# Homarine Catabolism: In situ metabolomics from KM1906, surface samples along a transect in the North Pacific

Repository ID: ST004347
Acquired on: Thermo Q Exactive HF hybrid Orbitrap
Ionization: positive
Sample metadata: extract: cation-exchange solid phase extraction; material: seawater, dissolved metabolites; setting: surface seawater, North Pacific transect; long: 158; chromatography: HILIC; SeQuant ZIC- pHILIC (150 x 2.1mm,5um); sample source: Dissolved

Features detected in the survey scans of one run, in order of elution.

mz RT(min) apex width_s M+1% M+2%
228.143 8.36 2.1e4 17 - -
113.033 8.36 2.0e4 18 - -
244.264 8.36 1.8e4 47 - -
141.051 8.36 1.5e4 8 - -
122.060 8.36 1.5e4 16 - -
149.971 8.38 3.0e4 19 - -
439.891 8.38 2.7e4 19 - -
220.118 8.38 1.5e4 6 - -
330.711 8.38 1.5e4 4 - -
420.847 8.38 1.5e4 16 - -
167.922 8.39 4.3e4 22 - -
382.130 8.39 2.9e4 14 - -
114.055 8.39 2.0e4 24 - -
154.086 8.39 1.7e4 39 - -
115.076 8.39 1.5e4 22 - -
286.212 8.39 1.5e4 7 - -
155.107 8.41 2.2e4 41 - -
163.116 8.41 2.2e4 19 - -
156.038 8.41 1.9e4 15 - -
89.060 8.41 1.6e4 41 - -
207.040 8.42 1.5e4 17 - -
138.028 8.45 3.7e4 23 - -
258.118 8.45 3.0e4 19 - -
147.973 8.45 2.8e4 21 - -
167.045 8.45 2.4e4 18 - -
170.154 8.45 2.2e4 11 - -
164.890 8.45 1.6e4 18 - -
216.107 8.45 1.6e4 20 - -
154.057 8.47 7.3e4 18 - -
218.063 8.47 3.4e4 23 - -
146.118 8.47 2.6e4 20 - -
140.871 8.47 2.1e4 25 - -
207.049 8.47 2.1e4 14 - -
213.094 8.47 1.8e4 40 - -
212.165 8.47 1.5e4 33 - -
206.140 8.48 4.0e4 76 - -
195.088 8.48 3.0e4 94 - -
276.128 8.48 2.0e4 10 - -
243.958 8.48 1.5e4 9 - -
156.051 8.50 4.5e4 17 - -
